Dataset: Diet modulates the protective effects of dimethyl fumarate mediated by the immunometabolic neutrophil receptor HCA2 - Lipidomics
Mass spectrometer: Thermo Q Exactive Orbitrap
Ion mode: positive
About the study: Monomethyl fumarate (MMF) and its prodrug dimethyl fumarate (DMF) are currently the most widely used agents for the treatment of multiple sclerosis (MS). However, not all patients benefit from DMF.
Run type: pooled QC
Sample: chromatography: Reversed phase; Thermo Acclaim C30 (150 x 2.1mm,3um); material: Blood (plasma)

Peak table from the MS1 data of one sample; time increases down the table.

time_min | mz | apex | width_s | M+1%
1.20 | 630.3838 | 8.9e6 | 6 | -
1.20 | 870.5197 | 8.6e6 | 14 | 83
1.20 | 795.9687 | 6.3e6 | 14 | -
1.20 | 1194.6961 | 5.6e6 | 14 | 43
1.20 | 914.5456 | 4.8e6 | 19 | 83
1.20 | 1106.6460 | 4.5e6 | 17 | -
1.20 | 824.4786 | 4.1e6 | 17 | -
1.20 | 721.4156 | 3.2e6 | 19 | -
1.20 | 743.4281 | 2.3e6 | 22 | -
1.23 | 729.9292 | 9.8e6 | 9 | 120
1.23 | 512.9820 | 9.1e6 | 14 | 54
1.23 | 773.9546 | 9.0e6 | 9 | 64
1.23 | 584.3529 | 8.1e6 | 15 | -
1.23 | 806.9613 | 7.5e6 | 10 | 136
1.23 | 892.5339 | 6.7e6 | 9 | 83
1.23 | 707.9152 | 6.2e6 | 11 | -
1.23 | 829.4743 | 5.8e6 | 9 | -
1.23 | 481.2584 | 5.7e6 | 13 | -
1.23 | 859.4737 | 5.2e6 | 15 | -
1.23 | 578.9942 | 5.2e6 | 10 | -
1.23 | 573.6686 | 4.5e6 | 10 | -
1.23 | 1150.6716 | 4.4e6 | 17 | -
1.23 | 817.9818 | 4.0e6 | 17 | -
1.23 | 872.9989 | 3.9e6 | 14 | 88
1.23 | 534.6334 | 3.8e6 | 13 | -
1.23 | 868.5044 | 3.4e6 | 17 | -
1.23 | 699.4026 | 2.8e6 | 14 | -
1.26 | 682.8680 | 8.5e6 | 13 | 39
1.26 | 963.5271 | 8.1e6 | 9 | -
1.26 | 972.0150 | 7.9e6 | 11 | -
1.26 | 630.8556 | 7.9e6 | 10 | -
1.26 | 514.6335 | 7.0e6 | 8 | 50
1.26 | 525.2842 | 6.9e6 | 8 | -
1.26 | 437.2325 | 6.7e6 | 9 | -
1.26 | 895.0122 | 6.5e6 | 13 | -
1.26 | 543.9838 | 6.2e6 | 10 | -
1.26 | 1243.6773 | 5.7e6 | 14 | -
1.26 | 880.9855 | 5.3e6 | 11 | 67
1.26 | 850.9860 | 4.7e6 | 11 | 122
1.26 | 563.9847 | 2.6e6 | 13 | -
1.26 | 616.8301 | 2.4e6 | 13 | -
1.29 | 919.5013 | 9.7e6 | 11 | 146
1.29 | 1331.7298 | 8.0e6 | 11 | 73
1.29 | 1287.7036 | 8.0e6 | 10 | 61
1.29 | 1435.7522 | 7.6e6 | 7 | -
1.29 | 1479.7795 | 7.5e6 | 7 | 39
1.29 | 619.3065 | 7.3e6 | 9 | -
1.29 | 1463.8063 | 7.3e6 | 11 | 43
1.29 | 660.8560 | 7.3e6 | 10 | -
1.29 | 1244.6836 | 7.2e6 | 9 | -
1.29 | 1259.6514 | 7.1e6 | 11 | -
1.29 | 1171.6016 | 6.9e6 | 9 | -
1.29 | 1347.7017 | 6.8e6 | 9 | -
1.29 | 1375.7533 | 6.7e6 | 15 | 57
1.29 | 941.5148 | 6.6e6 | 11 | 124
1.29 | 589.3075 | 6.5e6 | 9 | -
1.29 | 1155.6258 | 6.5e6 | 13 | -
1.29 | 1419.7825 | 6.2e6 | 13 | 64
1.29 | 1391.7305 | 5.8e6 | 11 | -
1.29 | 1507.8325 | 4.6e6 | 14 | 127
1.29 | 638.8426 | 3.9e6 | 11 | 95
1.29 | 1523.8073 | 3.9e6 | 14 | -
1.29 | 871.5245 | 3.9e6 | 17 | -
1.29 | 740.3943 | 3.8e6 | 12 | -
1.29 | 585.2838 | 3.5e6 | 8 | -
1.29 | 1282.7462 | 3.1e6 | 19 | -
1.29 | 594.8165 | 2.8e6 | 17 | -
1.33 | 814.9463 | 9.8e6 | 13 | 103
1.33 | 1199.6524 | 7.8e6 | 11 | 64
1.33 | 903.4999 | 6.0e6 | 9 | -
1.33 | 1304.6810 | 5.5e6 | 9 | -
1.33 | 859.9750 | 4.1e6 | 12 | -
1.33 | 1238.7231 | 2.6e6 | 22 | -
1.37 | 761.9611 | 5.3e6 | 17 | -
1.37 | 521.9816 | 2.6e6 | 20 | -
1.41 | 560.2597 | 2.0e6 | 8 | -
1.46 | 462.2637 | 2.2e6 | 9 | -
1.46 | 498.2847 | 1.7e6 | 9 | -
1.46 | 533.3217 | 1.5e6 | 9 | -
1.51 | 471.1848 | 2.3e6 | 10 | -
1.51 | 331.0422 | 1.8e6 | 16 | -
1.51 | 346.0067 | 1.3e6 | 20 | -
1.51 | 387.2712 | 5.7e5 | 11 | -
1.51 | 821.0225 | 4.6e5 | 13 | 52
1.51 | 349.0149 | 3.9e5 | 19 | -
1.55 | 427.2635 | 6.8e6 | 16 | 26
1.55 | 504.1685 | 5.4e6 | 10 | 26
1.55 | 443.2374 | 2.0e6 | 14 | 23
1.55 | 293.0955 | 1.1e6 | 19 | -
1.55 | 250.1759 | 1.1e6 | 10 | -
1.55 | 864.5471 | 7.1e5 | 11 | 93
1.55 | 779.3325 | 6.6e5 | 11 | -
1.55 | 843.0359 | 6.3e5 | 8 | -
1.55 | 369.2607 | 5.9e5 | 11 | -
1.55 | 467.2693 | 5.4e5 | 13 | -
1.55 | 464.2796 | 5.2e5 | 11 | 45
1.55 | 536.3313 | 3.8e5 | 22 | 31
1.55 | 295.2245 | 3.8e5 | 18 | -
1.55 | 511.1228 | 3.1e5 | 8 | -
1.55 | 277.2140 | 3.0e5 | 10 | -
1.55 | 626.4019 | 2.7e5 | 8 | -
1.55 | 412.2427 | 2.7e5 | 7 | -
1.55 | 531.1256 | 2.6e5 | 10 | -
1.55 | 670.4272 | 2.2e5 | 15 | -
1.58 | 490.1936 | 1.7e6 | 10 | 26
1.58 | 512.3311 | 1.6e6 | 10 | 35
1.58 | 501.2856 | 1.1e6 | 11 | -
1.58 | 321.2399 | 6.2e5 | 10 | -
1.58 | 369.2009 | 4.9e5 | 15 | 20
1.58 | 279.0918 | 3.7e5 | 10 | -
1.58 | 310.2330 | 3.4e5 | 8 | -
1.58 | 335.1464 | 3.3e5 | 11 | -
1.58 | 771.4812 | 3.0e5 | 13 | -
1.58 | 405.1279 | 2.8e5 | 8 | -
1.58 | 350.1473 | 1.9e5 | 8 | -
1.58 | 656.4217 | 1.8e5 | 11 | -
1.58 | 905.2296 | 1.6e5 | 15 | -
1.62 | 389.1540 | 6.4e5 | 11 | -
1.62 | 302.1475 | 4.1e5 | 8 | -
1.62 | 500.3010 | 3.6e5 | 8 | -
1.62 | 552.3258 | 3.0e5 | 8 | -
1.62 | 865.5520 | 2.5e5 | 16 | -
1.62 | 359.0409 | 2.0e5 | 24 | -
1.64 | 353.2271 | 1.4e6 | 16 | -
1.64 | 439.2745 | 8.0e5 | 13 | -
1.64 | 289.1047 | 6.9e5 | 8 | -
1.64 | 586.1890 | 5.9e5 | 10 | 33
1.64 | 534.3131 | 4.0e5 | 10 | -
1.64 | 605.1219 | 3.7e5 | 10 | -
1.64 | 603.1246 | 2.9e5 | 10 | -
1.64 | 301.0956 | 2.8e5 | 7 | -
1.64 | 471.2642 | 2.7e5 | 10 | -
1.64 | 589.1479 | 2.6e5 | 10 | -
1.64 | 726.0226 | 2.2e5 | 13 | -
1.64 | 264.1935 | 2.0e5 | 9 | -
1.64 | 763.9727 | 1.9e5 | 21 | -
1.64 | 769.4442 | 1.7e5 | 17 | -
1.64 | 918.5635 | 1.6e5 | 13 | -
1.67 | 582.1956 | 1.7e6 | 10 | 28
1.67 | 315.0773 | 1.0e6 | 29 | -
1.67 | 538.3466 | 6.1e5 | 12 | 26
1.67 | 620.1688 | 2.8e5 | 12 | -
1.67 | 587.1512 | 2.6e5 | 10 | -
1.67 | 741.9901 | 2.5e5 | 21 | 58
1.67 | 734.3846 | 2.2e5 | 10 | 48
1.67 | 871.3342 | 2.2e5 | 10 | -
1.67 | 833.5275 | 1.8e5 | 26 | -
1.67 | 618.1722 | 1.6e5 | 10 | -
1.67 | 453.1641 | 1.6e5 | 11 | -
1.69 | 753.4710 | 6.2e5 | 21 | 45
1.69 | 761.3222 | 3.5e5 | 11 | 53
1.69 | 316.1631 | 3.4e5 | 10 | -
1.69 | 698.0244 | 3.2e5 | 21 | 23
1.69 | 368.2765 | 2.8e5 | 8 | -
1.69 | 435.2109 | 2.3e5 | 10 | -
1.69 | 856.0429 | 1.9e5 | 19 | -
1.69 | 419.2372 | 1.9e5 | 10 | -
1.69 | 583.2508 | 1.8e5 | 10 | -
1.69 | 303.1205 | 1.7e5 | 9 | -
1.69 | 757.9612 | 1.6e5 | 15 | -
1.73 | 409.2530 | 1.7e6 | 12 | 22
1.73 | 344.2770 | 1.7e6 | 9 | 17
1.73 | 560.3302 | 2.8e5 | 38 | 40
1.73 | 664.4233 | 2.0e5 | 12 | -
1.73 | 922.5878 | 1.7e5 | 25 | -
1.75 | 425.2268 | 1.1e6 | 12 | 29
1.75 | 720.0073 | 2.9e5 | 21 | -
1.75 | 542.3192 | 2.3e5 | 10 | 34
1.75 | 877.5546 | 2.3e5 | 19 | 60
1.78 | 379.1278 | 8.9e5 | 10 | 27
1.78 | 358.1985 | 6.1e5 | 10 | 35
1.78 | 365.2749 | 1.7e5 | 10 | -
1.80 | 462.2557 | 2.7e6 | 10 | 23
1.80 | 478.2298 | 1.0e6 | 11 | 25
1.80 | 676.1952 | 8.6e5 | 13 | 30
1.80 | 674.1983 | 6.4e5 | 13 | 29
1.80 | 403.1825 | 2.4e5 | 10 | -
1.80 | 411.2689 | 2.2e5 | 18 | 31
1.80 | 343.2930 | 1.8e5 | 9 | -
1.80 | 834.0300 | 1.7e5 | 17 | -
1.82 | 422.2633 | 4.5e5 | 9 | 22
1.82 | 355.2603 | 2.0e5 | 10 | -
1.82 | 394.2921 | 1.6e5 | 11 | -
1.85 | 540.3622 | 3.7e5 | 12 | 36
1.85 | 635.7444 | 2.0e5 | 19 | -
1.90 | 370.2922 | 6.8e5 | 11 | 21
1.90 | 466.2892 | 4.7e5 | 12 | 27
1.90 | 337.2322 | 1.7e5 | 14 | -
1.90 | 735.9773 | 1.6e5 | 38 | 38
1.92 | 351.1901 | 5.2e5 | 11 | 20
1.92 | 347.0146 | 3.3e5 | 8 | -
1.92 | 856.5489 | 3.1e5 | 18 | 94
1.92 | 534.3147 | 2.8e5 | 12 | 32
1.92 | 878.5622 | 2.7e5 | 20 | -
1.92 | 413.2837 | 2.7e5 | 12 | 28
1.92 | 490.2890 | 2.4e5 | 10 | -
1.92 | 415.2014 | 2.0e5 | 8 | -
1.96 | 335.2163 | 1.2e6 | 9 | 20
1.96 | 768.1964 | 3.1e5 | 12 | 36
1.96 | 835.0366 | 2.2e5 | 15 | -
